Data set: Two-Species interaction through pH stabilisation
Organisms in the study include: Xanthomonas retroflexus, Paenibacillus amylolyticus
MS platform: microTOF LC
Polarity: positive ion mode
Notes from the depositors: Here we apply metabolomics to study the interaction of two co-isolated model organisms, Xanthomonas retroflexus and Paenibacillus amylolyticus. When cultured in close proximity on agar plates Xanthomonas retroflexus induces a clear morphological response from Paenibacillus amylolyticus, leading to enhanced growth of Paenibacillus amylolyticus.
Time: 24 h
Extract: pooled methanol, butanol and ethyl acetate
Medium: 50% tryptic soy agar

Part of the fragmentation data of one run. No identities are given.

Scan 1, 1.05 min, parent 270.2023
strong (>30%): 211.1487 183.1535
medium (5-30%): 212.1527 98.0649 141.1076 184.1589 166.1287 138.1330 110.0664 270.2003
weak (<5%): 113.1124 165.1454

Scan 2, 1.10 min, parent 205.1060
strong (>30%): 118.0706 143.0774 146.0648 115.0594 144.0847
medium (5-30%): 117.0648 142.0701 132.0839 170.0665 130.0699 91.0600 159.0965 119.0726 116.0648 188.0761
weak (<5%): 147.0686 155.0646 145.0845

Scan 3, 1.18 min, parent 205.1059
strong (>30%): 118.0709 143.0771 146.0662 115.0606 144.0851
medium (5-30%): 117.0635 142.0714 132.0850 130.0706 170.0667 159.0967 188.0741 147.0673 91.0588 119.0729 116.0625 103.0569
weak (<5%): 145.0890 155.0683 141.0620 131.0730 140.0531

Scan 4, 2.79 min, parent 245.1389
strong (>30%): 154.0788 120.0857
medium (5-30%): 172.1168 217.1384 153.0729 103.0591 155.0809 121.0910 126.0846 137.0735 98.0650
weak (<5%): 228.1051 200.1090

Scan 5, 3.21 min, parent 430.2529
strong (>30%): 216.1275
medium (5-30%): 159.0721 217.1309 120.0879 242.1395 99.0472

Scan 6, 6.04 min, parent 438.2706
strong (>30%): 297.2468
medium (5-30%): 298.2508 266.2523
weak (<5%): 223.2111 303.1245

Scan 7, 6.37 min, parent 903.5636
strong (>30%): 311.2632 299.2617
medium (5-30%): 312.2670 462.2626 419.2179 300.2666
weak (<5%): 463.2649 164.0124 120.9732 313.2705 301.2701 420.2261

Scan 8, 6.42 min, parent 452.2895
strong (>30%): 311.2622
medium (5-30%): 312.2653 280.2669
weak (<5%): 281.2708 237.2248 313.2691

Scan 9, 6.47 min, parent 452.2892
strong (>30%): 311.2631
medium (5-30%): 312.2662 280.2687
weak (<5%): 281.2720 237.2258 313.2718 219.2153

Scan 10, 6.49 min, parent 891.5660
strong (>30%): 311.2621 299.2629
medium (5-30%): 440.2791 452.2784 312.2666 422.2703 300.2665 434.2671 379.2277 280.2683 216.0679 441.2840 453.2820 391.2289 268.2688
weak (<5%): 435.2726 423.2728 198.0579 237.2258 313.2703

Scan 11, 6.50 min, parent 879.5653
strong (>30%): 299.2631 440.2796
medium (5-30%): 300.2665 422.2682 379.2280 268.2683 441.2828
weak (<5%): 216.0693 423.2720 301.2674

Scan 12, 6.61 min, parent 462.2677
strong (>30%): 325.2774 419.2191
medium (5-30%): 299.2625 401.2059 294.2859 195.0101 420.2263 435.1788

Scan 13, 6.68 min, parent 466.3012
strong (>30%): 325.2780
medium (5-30%): 326.2817 294.2851 299.2611
weak (<5%): 251.2422 135.1224 121.1087 295.2908 327.2876 95.0911 233.2317

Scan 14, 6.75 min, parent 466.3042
strong (>30%): 325.2780
medium (5-30%): 326.2806 294.2840
weak (<5%): 295.2916 155.0164 251.2423 327.2808

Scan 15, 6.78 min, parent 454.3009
strong (>30%): 313.2785
medium (5-30%): 314.2816 311.2621 257.2509 282.2822
weak (<5%): 315.2879 109.1079 283.2857 312.2638 275.2619 258.2552

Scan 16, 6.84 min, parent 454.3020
strong (>30%): 313.2768
medium (5-30%): 314.2797 257.2505 282.2821 239.2408
weak (<5%): 311.2588 315.2830

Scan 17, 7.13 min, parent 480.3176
strong (>30%): 339.2942
medium (5-30%): 340.2970 308.3008
weak (<5%): 121.1060 309.3021 341.2992 265.2552 247.2444

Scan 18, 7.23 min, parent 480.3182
strong (>30%): 339.2931
medium (5-30%): 340.2968 308.2969
weak (<5%): 309.3017 265.2552

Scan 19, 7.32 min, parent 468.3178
strong (>30%): 327.2934
medium (5-30%): 296.2975 328.2970
weak (<5%): 155.0148 329.3050 271.2648 297.3086

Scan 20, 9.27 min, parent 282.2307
strong (>30%): 134.1016
medium (5-30%): 211.1403 210.1327 135.1061
weak (<5%): 212.1441 106.0706 170.1006 133.0926

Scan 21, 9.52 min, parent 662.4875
strong (>30%): 521.4550 523.4721 522.4587
medium (5-30%): 524.4741 268.2688 299.2629 211.2119 519.4426 254.2551 520.4426 95.0899 237.2239 311.2590 135.1223 280.2688
weak (<5%): 109.1061

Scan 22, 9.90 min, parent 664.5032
strong (>30%): 523.4719 521.4577 524.4763 522.4617
medium (5-30%): 299.2621 268.2702 211.2080 95.0890 237.2262 219.2182 109.1069 285.2506
weak (<5%): 97.1065 123.1233 207.2187 280.2636 225.2264 254.2542 121.1098 525.4809 311.2638

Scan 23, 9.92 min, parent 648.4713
strong (>30%): 507.4431 509.4553 508.4414
medium (5-30%): 510.4574 237.2251 123.1228 299.2606 254.2578 95.0897 211.2130 268.2650 135.1222
weak (<5%): 271.2359 280.2635

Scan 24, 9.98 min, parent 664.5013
strong (>30%): 523.4731 521.4594 524.4758
medium (5-30%): 522.4616 299.2620 268.2707 211.2122 525.4771 95.0890
weak (<5%): 300.2686 123.1208 254.2549 280.2709 109.1068 520.4385 269.2665 237.2274 225.2262 311.2660

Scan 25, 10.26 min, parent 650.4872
strong (>30%): 509.4565 507.4414 510.4592
medium (5-30%): 508.4451 285.2469 268.2662 299.2624 254.2516 95.0892
weak (<5%): 211.2082 511.4672 109.1077 590.4025 223.1005 123.1231 137.1403 237.2231 271.2314 647.4385 135.1225

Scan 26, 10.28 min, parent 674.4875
strong (>30%): 533.4554 535.4700 534.4595
medium (5-30%): 536.4749 237.2238 537.4871 280.2688 311.2584 223.2080 109.1056 149.1378 297.2449 299.2650 121.1073 135.1218
weak (<5%): 268.2687 266.2526 205.1999 219.2166 509.4496

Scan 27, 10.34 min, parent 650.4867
strong (>30%): 509.4553 507.4426 510.4569
medium (5-30%): 508.4420 299.2607 254.2542 285.2478 109.1057 268.2677 211.2112
weak (<5%): 123.1211 95.0894 511.4659 135.1206 269.2728 647.4345

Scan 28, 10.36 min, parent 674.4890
strong (>30%): 533.4538 535.4700 534.4604
medium (5-30%): 536.4759 237.2233 311.2610 280.2686 123.1227 135.1201 219.2144 121.1050 223.2090 266.2504 537.4838 268.2678 509.4573 95.0881 205.1971 109.1053
weak (<5%): 299.2608 149.1382 281.2709

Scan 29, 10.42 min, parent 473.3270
strong (>30%): 361.1953 305.1339
medium (5-30%): 249.0727 362.1998 417.2563 306.1366
weak (<5%): 250.0748 418.2552 363.2038

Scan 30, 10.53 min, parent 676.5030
strong (>30%): 535.4691 533.4549 536.4736 534.4586 537.4823
medium (5-30%): 338.3416 237.2237 121.1062 339.3447 149.1353 311.2619 280.2657 321.3181 135.1219 303.3081 268.2652 95.0903 299.2615 109.1060 123.1252 219.2137 297.2458

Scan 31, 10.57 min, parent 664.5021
strong (>30%): 523.4698 521.4550 524.4731
medium (5-30%): 522.4614 268.2679 299.2599 211.2108 525.4847 237.2242 300.2633 95.0899 207.2131
weak (<5%): 225.2265

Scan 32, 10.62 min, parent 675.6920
strong (>30%): 338.3442 321.3180
medium (5-30%): 535.4708 303.3080 339.3480 533.4528 536.4741 322.3219 268.2664 304.3115 121.1070 534.4623 237.2262 537.4832
weak (<5%): 254.2547 212.2036 149.1377 135.1226 240.2393 114.0989 111.1203 226.2216

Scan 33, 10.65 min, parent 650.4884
strong (>30%): 509.4548
medium (5-30%): 510.4585 507.4392 299.2595 268.2694 211.2088 511.4621 285.2433
weak (<5%): 254.2527 508.4417 312.3284 109.1040 95.0894

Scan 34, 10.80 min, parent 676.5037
strong (>30%): 535.4704 536.4759
medium (5-30%): 533.4540 537.4836 268.2672 237.2273 280.2671 299.2628 311.2595 534.4604 95.0896
weak (<5%): 135.1203 123.1232 538.4879 109.1055 137.1382 219.2155 207.2140 238.2312 121.1051 266.2469

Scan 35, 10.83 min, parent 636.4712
strong (>30%): 495.4402 496.4427
medium (5-30%): 268.2683 497.4498 271.2303
weak (<5%): 240.2364

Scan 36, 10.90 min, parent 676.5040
strong (>30%): 535.4703 536.4752
medium (5-30%): 533.4564 537.4813 237.2255 280.2702 268.2700 299.2603 534.4619
weak (<5%): 311.2609 238.2301 538.4888 219.2155 109.1060 135.1227 123.1248 121.1082 207.2127 137.1391 149.1383

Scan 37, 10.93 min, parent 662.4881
strong (>30%): 521.4567 523.4711 522.4567
medium (5-30%): 524.4734 268.2698 299.2586 135.1204 95.0907 109.1050
weak (<5%): 207.2148

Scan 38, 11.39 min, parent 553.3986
strong (>30%): 313.1834
medium (5-30%): 314.1875 263.2043 315.1839
weak (<5%): 312.1776

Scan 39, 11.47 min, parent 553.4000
strong (>30%): 313.1830
medium (5-30%): 314.1871
weak (<5%): 315.1851 551.6296 263.2013 551.3669

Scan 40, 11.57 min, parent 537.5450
strong (>30%): 282.2836
medium (5-30%): 283.2862 281.2974 299.3072
weak (<5%): 284.2961

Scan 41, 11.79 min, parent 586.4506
strong (>30%): 474.3149 418.2520
medium (5-30%): 530.3770 475.3185 362.1928 531.3795 419.2551 306.1297
weak (<5%): 476.3217 363.1934

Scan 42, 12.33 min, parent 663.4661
strong (>30%): 495.2668 551.3260 439.2014
medium (5-30%): 496.2685 552.3303 383.1386 607.3892 440.2025 384.1494 608.3975 553.3337

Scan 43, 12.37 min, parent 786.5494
strong (>30%): 124.0924 495.2641
medium (5-30%): 551.3277 607.3928 125.0890 496.2681 439.2056 608.3915 123.0988 552.3297 663.4500
weak (<5%): 664.4526 553.3337

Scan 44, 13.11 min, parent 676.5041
strong (>30%): 535.4720 536.4780
medium (5-30%): 237.2262 537.4818 299.2610 311.2607 268.2677 280.2675 219.2169
weak (<5%): 533.4551 135.1229 95.0910 149.1380 225.2259 109.1066 238.2273

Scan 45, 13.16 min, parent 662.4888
strong (>30%): 521.4556 523.4696 522.4581
medium (5-30%): 268.2686 524.4727 109.1050 223.2090 299.2561 121.1061
weak (<5%): 205.1990
